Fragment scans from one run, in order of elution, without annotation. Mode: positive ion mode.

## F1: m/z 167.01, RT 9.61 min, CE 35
143.177(37%) | 143.851(100%) | 155.040(35%)

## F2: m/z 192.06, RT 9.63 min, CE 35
156.261(100%) | 171.267(39%) | 173.885(63%)

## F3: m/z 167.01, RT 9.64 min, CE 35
125.814(100%) | 146.333(2%)

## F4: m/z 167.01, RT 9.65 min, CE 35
125.802(100%)

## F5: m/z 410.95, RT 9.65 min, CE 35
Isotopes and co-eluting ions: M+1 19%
222.093(4%) | 295.157(15%) | 297.012(100%) | 298.091(5%) | 314.707(29%) | 316.844(8%) | 337.208(2%) | 337.950(7%) | 344.805(3%) | 345.854(3%) | 353.683(24%) | 383.000(3%) | 383.954(10%) | 387.230(15%) | 396.169(3%) | 401.082(3%)

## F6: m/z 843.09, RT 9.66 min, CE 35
344.991(25%) | 362.069(13%) | 459.010(29%) | 559.253(43%) | 713.909(14%) | 719.567(21%) | 726.924(36%) | 729.252(90%) | 730.517(100%) | 734.748(18%) | 745.833(5%) | 796.685(12%)

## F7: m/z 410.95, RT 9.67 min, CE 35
183.051(7%) | 295.317(10%) | 297.041(100%) | 298.042(7%) | 312.714(2%) | 314.750(13%) | 315.713(2%) | 337.159(3%) | 340.112(3%) | 347.064(2%) | 354.924(3%) | 367.192(3%) | 368.823(3%) | 382.917(12%) | 383.728(2%) | 393.135(2%) | 398.785(3%) | 401.871(2%)

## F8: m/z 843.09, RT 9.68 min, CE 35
246.882(17%) | 344.877(33%) | 458.856(85%) | 605.074(68%) | 606.941(25%) | 686.859(11%) | 703.828(20%) | 707.062(62%) | 712.668(58%) | 713.973(51%) | 720.909(90%) | 728.040(17%) | 730.211(16%) | 734.913(29%) | 747.626(100%) | 768.956(37%)

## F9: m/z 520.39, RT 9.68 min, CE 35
214.881(20%) | 360.818(24%) | 389.997(13%) | 390.812(18%) | 405.123(20%) | 406.192(29%) | 407.136(31%) | 426.958(10%) | 431.150(12%) | 442.912(53%) | 444.846(5%) | 446.059(17%) | 447.481(16%) | 458.936(64%) | 464.985(17%) | 466.658(55%) | 474.059(95%) | 475.055(14%) | 491.095(13%) | 492.291(100%) | 493.030(7%) | 494.760(55%) | 499.867(15%) | 501.261(30%) | 503.037(10%)

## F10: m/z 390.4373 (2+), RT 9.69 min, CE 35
199.025(16%) | 257.116(4%) | 258.223(3%) | 272.731(4%) | 276.130(12%) | 299.564(6%) | 316.290(12%) | 316.962(3%) | 327.824(13%) | 329.327(10%) | 330.893(58%) | 341.379(4%) | 344.075(39%) | 345.097(16%) | 346.025(35%) | 347.023(17%) | 349.080(100%) | 360.291(4%) | 361.029(5%) | 362.903(33%) | 369.214(17%) | 371.733(46%) | 372.893(4%) | 376.449(46%) | 383.749(4%) | 472.836(8%) | 481.180(16%) | 497.659(22%) | 523.546(7%) | 529.097(13%) | 537.722(3%) | 567.100(8%) | 677.473(8%)

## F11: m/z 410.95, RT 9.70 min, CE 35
182.944(5%) | 295.235(6%) | 297.003(100%) | 314.677(14%) | 335.068(3%) | 337.240(5%) | 345.132(2%) | 346.853(6%) | 365.012(11%) | 366.770(4%) | 382.938(6%) | 386.115(3%) | 387.388(3%) | 398.796(2%) | 399.744(6%)

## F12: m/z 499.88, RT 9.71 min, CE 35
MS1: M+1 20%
302.208(3%) | 318.237(9%) | 346.013(3%) | 348.828(4%) | 369.052(24%) | 369.931(67%) | 371.010(100%) | 374.681(5%) | 384.969(44%) | 386.074(57%) | 387.005(46%) | 387.916(22%) | 388.916(2%) | 402.937(17%) | 403.859(11%) | 406.472(6%) | 424.698(5%) | 425.985(29%) | 444.414(8%) | 453.141(12%) | 453.880(12%) | 458.314(16%) | 471.997(40%) | 475.896(3%) | 479.462(5%) | 480.433(4%) | 489.579(7%)

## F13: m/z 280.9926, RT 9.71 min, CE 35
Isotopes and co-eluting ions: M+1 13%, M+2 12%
172.869(14%) | 180.130(47%) | 181.107(24%) | 209.118(17%) | 235.229(5%) | 237.065(35%) | 239.268(40%) | 240.996(6%) | 241.960(100%) | 256.716(23%) | 259.074(18%) | 259.859(36%) | 267.123(11%) | 275.061(8%)

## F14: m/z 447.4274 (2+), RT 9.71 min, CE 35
218.881(10%) | 317.028(6%) | 330.888(56%) | 331.860(12%) | 332.962(100%) | 333.989(14%) | 348.153(4%) | 349.091(3%) | 350.436(9%) | 351.474(3%) | 374.923(3%) | 400.996(12%) | 401.783(4%) | 419.839(3%)

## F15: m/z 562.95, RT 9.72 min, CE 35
192.949(5%) | 351.126(2%) | 412.813(11%) | 416.747(5%) | 429.034(3%) | 429.876(7%) | 430.504(9%) | 432.808(11%) | 442.285(4%) | 443.019(4%) | 444.965(7%) | 446.070(16%) | 447.011(54%) | 447.878(37%) | 449.125(100%) | 465.229(9%) | 466.954(3%) | 472.201(3%) | 489.285(5%) | 516.086(24%) | 516.834(37%) | 534.806(41%) | 536.155(3%) | 538.787(8%) | 545.431(18%) | 548.264(8%)

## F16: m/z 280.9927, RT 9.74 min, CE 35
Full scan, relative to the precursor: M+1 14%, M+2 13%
95.012(7%) | 120.973(3%) | 132.890(5%) | 163.107(3%) | 177.110(4%) | 215.068(8%) | 225.163(3%) | 236.173(15%) | 237.112(26%) | 239.022(8%) | 239.801(3%) | 241.918(100%) | 253.009(5%) | 259.955(18%) | 267.122(4%) | 272.919(3%) | 277.049(24%)

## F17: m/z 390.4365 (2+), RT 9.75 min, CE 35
194.784(4%) | 199.095(8%) | 248.392(10%) | 255.999(6%) | 261.192(12%) | 278.267(7%) | 301.094(10%) | 306.108(4%) | 330.983(40%) | 332.715(12%) | 343.124(7%) | 344.130(100%) | 345.086(10%) | 346.029(9%) | 347.036(16%) | 348.324(22%) | 349.065(34%) | 359.923(10%) | 362.194(15%) | 363.124(14%) | 365.055(8%) | 366.999(10%) | 372.332(11%) | 373.209(3%) | 375.266(3%) | 450.970(9%) | 474.862(4%) | 521.442(8%) | 523.494(12%) | 528.189(6%) | 566.915(7%) | 582.829(4%) | 640.708(4%) | 726.207(23%)

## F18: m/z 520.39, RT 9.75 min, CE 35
245.307(7%) | 388.979(23%) | 406.982(18%) | 409.028(34%) | 426.930(24%) | 442.896(94%) | 447.097(17%) | 450.947(12%) | 458.866(19%) | 461.082(55%) | 463.209(46%) | 473.868(100%) | 482.811(54%) | 490.892(23%) | 491.919(92%) | 492.951(39%) | 500.029(44%) | 501.990(31%) | 508.840(97%) | 511.172(69%)

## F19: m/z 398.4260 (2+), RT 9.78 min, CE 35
352.943(100%) | 370.802(40%) | 388.455(2%) | 556.995(3%)

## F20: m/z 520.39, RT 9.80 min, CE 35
270.705(14%) | 317.049(39%) | 387.410(42%) | 389.913(18%) | 402.902(22%) | 404.893(18%) | 406.299(18%) | 406.944(21%) | 416.920(9%) | 423.071(79%) | 434.994(8%) | 442.910(25%) | 447.278(28%) | 448.811(19%) | 457.532(28%) | 458.852(22%) | 461.075(7%) | 463.971(17%) | 464.860(16%) | 474.159(100%) | 489.816(18%) | 491.173(23%) | 492.006(28%) | 493.103(28%) | 498.236(14%) | 499.486(17%) | 500.722(8%) | 501.518(34%) | 508.774(10%) | 509.484(11%) | 510.127(27%)

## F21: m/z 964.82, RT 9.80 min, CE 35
318.799(5%) | 475.038(3%) | 541.972(5%) | 544.056(10%) | 572.920(10%) | 576.832(5%) | 581.708(8%) | 591.208(3%) | 654.402(4%) | 656.567(4%) | 686.592(2%) | 688.807(8%) | 703.165(7%) | 703.822(3%) | 704.960(8%) | 718.631(18%) | 719.916(7%) | 720.886(22%) | 734.835(7%) | 735.644(4%) | 832.810(9%) | 834.746(75%) | 836.101(2%) | 848.681(65%) | 849.712(48%) | 850.738(100%) | 908.466(3%) | 937.736(2%) | 941.266(11%) | 949.402(7%)

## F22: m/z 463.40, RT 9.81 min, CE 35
218.990(4%) | 329.058(2%) | 332.913(6%) | 346.920(13%) | 348.303(11%) | 348.929(100%) | 349.920(4%) | 366.293(6%)

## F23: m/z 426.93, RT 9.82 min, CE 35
198.947(5%) | 312.925(100%) | 313.939(3%) | 329.922(3%) | 330.695(8%)

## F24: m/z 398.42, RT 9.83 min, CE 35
352.967(100%) | 370.850(37%)

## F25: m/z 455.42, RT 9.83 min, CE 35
198.974(6%) | 201.040(13%) | 313.316(21%) | 324.985(6%) | 339.300(24%) | 340.112(33%) | 341.134(100%) | 342.148(59%) | 344.975(9%) | 354.703(13%) | 356.866(6%) | 357.822(12%) | 358.790(16%) | 381.920(17%) | 400.792(7%) | 409.315(37%) | 410.082(9%) | 427.023(56%) | 427.893(30%) | 436.865(33%) | 443.050(42%) | 443.667(9%) | 450.064(62%) | 451.323(9%)

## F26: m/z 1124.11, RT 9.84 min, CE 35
735.120(7%) | 864.596(44%) | 994.675(100%) | 1027.851(3%) | 1108.808(4%)

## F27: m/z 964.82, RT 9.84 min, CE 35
542.770(9%) | 572.852(29%) | 607.543(6%) | 741.534(5%) | 832.925(13%) | 834.178(62%) | 834.876(17%) | 848.848(100%) | 849.988(41%) | 850.864(96%) | 899.242(24%) | 951.979(21%)

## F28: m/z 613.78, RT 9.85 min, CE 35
215.026(63%) | 259.771(4%) | 267.986(4%) | 322.933(5%) | 432.873(5%) | 474.870(3%) | 475.658(2%) | 480.146(2%) | 483.002(82%) | 484.001(46%) | 485.110(2%) | 497.053(4%) | 498.964(29%) | 499.906(47%) | 501.311(26%) | 516.108(5%) | 516.739(8%) | 517.885(4%) | 539.065(23%) | 540.970(13%) | 556.980(13%) | 557.872(14%) | 558.876(12%) | 564.360(3%) | 567.007(43%) | 567.989(22%) | 572.984(5%) | 583.633(5%) | 584.906(75%) | 585.850(100%) | 587.045(4%) | 589.925(4%) | 592.851(5%) | 599.120(8%) | 602.209(12%) | 603.803(3%)

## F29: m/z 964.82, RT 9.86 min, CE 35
345.055(7%) | 588.669(2%) | 625.436(3%) | 671.006(7%) | 684.699(4%) | 703.856(3%) | 705.652(3%) | 718.899(14%) | 720.993(5%) | 734.640(6%) | 816.634(6%) | 831.031(2%) | 834.655(18%) | 848.835(62%) | 850.714(100%) | 851.724(7%) | 941.420(5%)

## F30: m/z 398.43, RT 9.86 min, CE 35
352.917(100%) | 370.916(29%)

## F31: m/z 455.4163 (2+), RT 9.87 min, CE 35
182.426(15%) | 214.567(11%) | 241.688(5%) | 297.509(6%) | 299.114(15%) | 325.200(27%) | 326.101(32%) | 339.170(12%) | 340.231(53%) | 341.028(100%) | 342.069(17%) | 359.074(19%) | 369.079(30%) | 378.596(6%) | 379.373(3%) | 396.198(4%) | 407.576(5%) | 409.021(19%) | 410.077(25%) | 413.105(9%) | 426.876(62%) | 427.955(11%) | 435.307(14%) | 436.987(8%) | 441.605(5%) | 442.885(16%) | 448.779(8%) | 467.092(7%) | 473.289(19%) | 490.787(9%) | 494.293(14%) | 549.229(5%) | 588.909(5%) | 632.653(5%) | 670.951(13%) | 696.698(28%)

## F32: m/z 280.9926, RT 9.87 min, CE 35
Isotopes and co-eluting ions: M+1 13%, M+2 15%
124.092(27%) | 138.095(47%) | 157.096(14%) | 180.149(100%) | 183.104(7%) | 210.255(18%) | 236.219(42%) | 239.101(6%) | 240.820(18%) | 254.208(39%) | 258.725(12%) | 266.041(18%)

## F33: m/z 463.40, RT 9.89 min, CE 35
329.001(2%) | 332.954(5%) | 344.942(2%) | 346.835(7%) | 348.021(3%) | 348.921(100%) | 349.859(4%) | 365.860(6%)

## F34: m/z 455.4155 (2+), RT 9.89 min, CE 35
215.222(14%) | 297.582(13%) | 315.007(8%) | 325.094(24%) | 326.190(14%) | 339.156(37%) | 341.063(100%) | 342.091(38%) | 358.232(10%) | 359.007(14%) | 360.555(6%) | 369.087(13%) | 376.791(7%) | 378.479(13%) | 380.907(15%) | 382.085(6%) | 397.380(7%) | 409.308(32%) | 416.221(13%) | 427.070(67%) | 427.888(18%) | 430.923(18%) | 435.459(8%) | 436.874(8%) | 441.584(8%) | 442.788(46%) | 444.567(5%) | 446.165(7%) | 447.218(6%) | 467.190(17%) | 479.215(9%) | 526.332(7%) | 533.949(8%) | 541.787(7%) | 641.738(7%) | 697.223(10%)

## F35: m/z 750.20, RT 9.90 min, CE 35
429.095(16%) | 439.005(28%) | 551.182(37%) | 556.952(7%) | 559.317(16%) | 572.889(13%) | 578.169(15%) | 588.844(25%) | 620.942(19%) | 635.811(20%) | 637.074(100%) | 645.724(13%) | 702.947(16%) | 707.010(60%) | 710.075(9%) | 718.150(16%) | 727.028(71%) | 742.725(67%)

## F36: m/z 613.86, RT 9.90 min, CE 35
214.982(100%) | 216.159(32%) | 307.348(16%) | 346.340(4%) | 394.010(4%) | 459.185(21%) | 459.996(22%) | 464.175(5%) | 482.950(7%) | 483.982(34%) | 497.126(16%) | 499.114(38%) | 499.901(84%) | 500.890(18%) | 501.685(31%) | 507.012(7%) | 508.798(13%) | 513.017(5%) | 516.700(4%) | 517.844(30%) | 529.069(7%) | 540.192(42%) | 541.019(18%) | 556.590(9%) | 566.102(5%) | 566.850(13%) | 567.904(48%) | 576.328(8%) | 581.528(5%) | 583.393(10%) | 585.963(63%) | 587.095(13%) | 596.035(17%) | 597.286(5%) | 603.890(17%) | 604.922(12%)

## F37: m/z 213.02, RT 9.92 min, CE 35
99.002(61%) | 152.985(100%) | 167.057(45%) | 171.852(55%) | 183.224(33%) | 184.994(69%)

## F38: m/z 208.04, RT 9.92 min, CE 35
163.784(100%)

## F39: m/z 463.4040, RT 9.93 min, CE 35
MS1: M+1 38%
214.920(2%) | 219.132(2%) | 329.054(4%) | 332.971(4%) | 334.127(3%) | 347.012(9%) | 348.841(100%) | 350.039(7%) | 366.388(6%) | 442.995(7%) | 457.415(4%)

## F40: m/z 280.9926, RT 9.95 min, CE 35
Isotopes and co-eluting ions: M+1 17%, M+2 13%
239.794(100%) | 257.714(4%)

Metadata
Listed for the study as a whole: food metagenome, blank sample
Mass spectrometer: LTQ-FT (Thermo Fisher Scientific)
This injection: food: Yogurt; organism: food metagenome
Project: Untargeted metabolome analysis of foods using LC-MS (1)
